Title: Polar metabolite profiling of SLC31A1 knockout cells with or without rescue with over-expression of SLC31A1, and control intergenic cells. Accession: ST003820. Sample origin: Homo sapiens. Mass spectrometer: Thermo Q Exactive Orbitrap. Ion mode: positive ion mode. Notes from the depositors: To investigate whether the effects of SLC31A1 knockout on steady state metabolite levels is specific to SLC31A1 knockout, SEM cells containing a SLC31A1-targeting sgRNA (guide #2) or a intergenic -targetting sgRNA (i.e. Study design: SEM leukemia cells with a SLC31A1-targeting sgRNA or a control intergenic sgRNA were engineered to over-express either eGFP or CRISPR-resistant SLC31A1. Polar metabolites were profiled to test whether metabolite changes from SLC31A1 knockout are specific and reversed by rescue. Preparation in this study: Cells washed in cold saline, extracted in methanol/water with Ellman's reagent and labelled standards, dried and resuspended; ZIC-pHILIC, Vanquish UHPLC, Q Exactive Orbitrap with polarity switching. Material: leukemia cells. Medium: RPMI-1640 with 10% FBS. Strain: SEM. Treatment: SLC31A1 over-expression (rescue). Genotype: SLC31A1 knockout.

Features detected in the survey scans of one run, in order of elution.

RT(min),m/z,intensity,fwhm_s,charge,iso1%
4.94,243.061,2.2e5,70,-,-
4.97,85.076,6.2e5,6,-,-
4.97,237.087,2.3e5,24,-,-
4.97,129.109,2.2e5,22,-,-
5.00,255.043,2.6e6,14,-,-
5.00,162.076,1.2e6,22,-,-
5.00,199.116,4.6e5,21,-,-
5.00,869.945,3.9e5,94,-,-
5.00,200.176,3.6e5,16,-,-
5.00,175.116,3.0e5,22,-,-
5.00,120.085,2.4e5,25,-,-
5.00,104.058,1.9e5,27,-,-
5.02,111.081,2.6e6,11,-,-
5.02,190.086,5.3e5,22,-,-
5.02,207.113,4.4e5,22,-,-
5.02,129.110,2.6e5,21,-,-
5.02,196.121,2.2e5,73,-,-
5.05,118.065,1.4e6,27,1,10
5.05,149.060,7.2e5,24,1,12
5.05,176.105,4.0e5,21,-,-
5.05,107.049,3.1e5,21,-,-
5.05,120.076,2.9e5,14,-,-
5.05,169.084,2.6e5,24,-,-
5.05,176.124,1.9e5,21,-,-
5.08,103.054,1.9e6,14,-,-
5.08,140.079,6.3e5,22,-,-
5.08,176.121,4.3e5,24,-,-
5.08,120.085,3.1e5,21,-,-
5.10,128.101,2.7e6,19,-,-
5.10,131.049,5.8e5,25,-,-
5.10,158.090,5.7e5,24,-,-
5.10,217.140,5.1e5,25,-,-
5.10,144.081,4.9e5,25,-,-
5.10,114.073,3.7e5,22,-,-
5.10,166.097,2.4e5,22,-,-
5.10,167.083,2.4e5,22,-,-
5.10,134.071,2.2e5,17,-,-
5.13,152.108,4.8e5,24,-,-
5.13,120.102,3.6e5,11,-,-
5.13,120.077,2.8e5,19,-,-
5.13,176.120,2.8e5,22,-,-
5.13,129.099,2.2e5,11,-,-
5.13,174.107,1.8e5,29,-,-
5.16,152.082,8.9e5,17,1,10
5.16,120.066,7.5e5,10,-,-
5.16,123.080,7.0e5,16,-,-
5.16,365.998,2.8e5,6,-,-
5.16,195.076,2.5e5,25,-,-
5.16,168.093,2.4e5,24,-,-
5.21,127.050,4.1e5,13,-,-
5.21,142.061,3.7e5,14,-,-
5.23,73.076,2.6e6,6,-,-
5.23,112.087,1.6e6,6,-,-
5.23,228.159,1.2e6,14,-,-
5.23,86.096,9.2e5,6,-,-
5.23,97.076,8.3e5,6,-,-
5.23,98.071,6.2e5,6,-,-
5.23,114.066,5.6e5,6,-,-
5.23,151.098,4.9e5,10,-,-
5.23,137.082,4.9e5,6,-,-
5.23,123.066,2.7e5,10,-,-
5.23,112.050,2.5e5,17,-,-
5.23,193.108,2.4e5,10,-,-
5.26,118.086,1.0e6,14,-,-
5.29,413.983,4.3e5,48,-,-
5.29,182.190,3.9e5,24,-,-
5.31,221.121,1.5e6,92,-,-
5.31,812.978,3.7e5,60,-,-
5.31,202.071,3.1e5,29,-,-
5.34,414.035,3.2e5,62,-,-
5.42,73.076,9.1e5,6,-,-
5.42,112.087,5.7e5,6,-,-
5.42,534.953,3.8e5,65,-,-
5.42,228.159,2.7e5,6,-,-
5.42,493.926,2.0e5,56,-,-
5.45,127.050,1.1e6,14,-,-
5.45,155.062,5.7e5,16,-,-
5.45,87.100,5.2e5,8,-,-
5.45,413.977,4.3e5,56,-,-
5.47,811.977,1.2e6,56,-,-
5.47,378.969,6.9e5,75,1,20
5.47,611.002,2.9e5,14,-,-
5.50,245.095,4.8e5,78,1,15
5.53,198.087,1.7e6,11,-,-
5.53,398.978,1.1e6,8,-,-
5.53,403.006,7.1e5,10,-,-
5.53,160.043,4.8e5,10,-,-
5.53,400.973,2.1e5,6,-,-
5.55,335.006,4.3e5,8,-,-
5.55,86.093,3.1e5,11,-,-
5.55,155.045,2.8e5,13,-,-
5.55,160.060,2.5e5,10,-,-
5.55,109.040,2.5e5,10,-,-
5.58,345.087,2.5e6,13,1,19
5.58,86.060,8.8e5,27,-,-
5.58,169.061,8.5e5,33,-,-
5.58,123.055,8.2e5,22,-,-
5.58,148.060,7.5e5,59,-,-
5.58,187.144,7.3e5,22,-,-
5.58,144.065,6.8e5,24,-,-
5.58,235.913,5.3e5,21,-,-
5.58,139.124,4.9e5,6,-,-
5.58,112.052,4.8e5,8,-,-
5.58,226.132,4.6e5,8,-,-
5.58,338.019,4.6e5,13,-,-
5.58,206.066,4.2e5,10,-,-
5.58,146.081,3.6e5,14,-,-
5.58,294.155,3.4e5,13,-,-
5.58,197.056,3.2e5,41,-,-
5.58,363.027,3.1e5,6,-,-
5.58,82.052,3.0e5,10,-,-
5.58,245.077,2.8e5,24,-,-
5.58,132.093,2.8e5,25,-,-
5.58,346.161,2.7e5,10,-,-
5.58,87.093,2.2e5,40,-,-
5.58,197.092,2.2e5,22,-,-
5.58,233.039,2.1e5,13,-,-
5.58,212.103,2.1e5,14,-,-
5.58,132.111,2.1e5,11,-,-
5.61,131.082,2.4e6,19,1,8
5.61,814.934,2.2e6,118,1,36
5.61,209.092,1.9e6,14,1,11
5.61,173.128,1.4e6,36,1,10
5.61,179.056,1.2e6,11,-,-
5.61,133.099,8.2e5,16,-,-
5.61,208.064,6.8e5,14,-,-
5.61,233.915,6.6e5,13,-,-
5.61,180.146,6.2e5,17,-,-
5.61,91.107,5.7e5,38,-,-
5.61,192.065,5.3e5,14,-,-
5.61,148.097,4.4e5,8,-,-
5.61,185.056,4.1e5,14,-,-
5.61,746.569,3.9e5,44,-,-
5.61,86.099,3.6e5,10,-,-
5.61,144.102,3.3e5,19,-,-
5.61,201.123,2.7e5,25,-,-
5.61,85.028,2.5e5,25,-,-
5.61,528.074,2.4e5,10,-,-
5.61,269.124,2.2e5,11,-,-
5.61,135.066,2.2e5,24,-,-
5.61,290.134,2.0e5,21,-,-
5.61,111.058,2.0e5,6,-,-
5.61,154.086,1.9e5,36,-,-
5.61,259.092,1.9e5,13,-,-
5.63,434.936,9.8e5,22,1,17
5.63,132.095,7.8e5,10,-,-
5.63,186.076,6.0e5,32,-,-
5.63,139.125,4.6e5,27,-,-
5.63,373.169,4.3e5,19,-,-
5.63,225.069,4.1e5,11,-,-
5.63,103.955,3.1e5,24,-,-
5.63,120.044,3.1e5,46,-,-
5.63,179.081,2.9e5,24,-,-
5.63,186.087,2.9e5,30,-,-
5.63,136.076,2.8e5,14,-,-
5.63,89.071,2.7e5,37,-,-
5.63,103.039,2.3e5,29,-,-
5.63,80.049,1.9e5,8,-,-
5.63,162.112,1.8e5,11,-,-
5.66,304.051,1.5e6,17,-,-
5.66,139.050,1.4e6,25,-,-
5.66,217.097,6.4e5,14,-,-
5.66,132.143,3.7e5,10,-,-
5.66,174.112,3.7e5,25,-,-
5.66,301.137,3.6e5,14,-,-
5.66,175.086,3.0e5,17,-,-
5.66,124.039,2.3e5,79,-,-
5.66,214.071,2.2e5,25,-,-
5.66,139.075,2.1e5,27,-,-
5.66,132.118,2.0e5,27,-,-
5.66,188.055,1.9e5,13,-,-
5.69,289.137,1.5e6,16,-,-
5.69,81.045,1.1e6,108,-,-
5.69,732.554,9.2e5,52,1,50
5.69,132.109,5.4e5,41,-,-
5.69,132.061,4.4e5,30,-,-
5.69,459.975,2.9e5,21,-,-
5.69,144.081,2.7e5,13,-,-
5.69,139.126,2.2e5,10,-,-
5.69,191.111,2.0e5,14,-,-
5.71,788.617,2.6e6,52,-,-
5.71,836.916,1.7e6,25,1,39
5.71,85.076,1.6e6,6,-,-
5.71,786.601,1.6e6,52,-,-
5.71,301.049,1.4e6,22,1,13
5.71,180.077,1.0e6,21,-,-
5.71,103.087,9.9e5,8,-,-
5.71,76.076,8.9e5,19,-,-
5.71,199.180,7.7e5,22,-,-
5.71,481.049,3.8e5,10,-,-
5.71,520.509,3.6e5,21,-,-
5.71,139.114,3.5e5,17,-,-
5.71,194.105,3.3e5,16,-,-
5.71,236.077,2.9e5,19,-,-
5.71,116.107,2.9e5,33,-,-
5.71,814.631,2.5e5,44,-,-
5.71,747.574,2.3e5,35,-,-
5.71,383.218,1.9e5,24,-,-
5.74,703.575,7.5e5,43,1,52
5.74,311.119,7.0e5,16,-,-
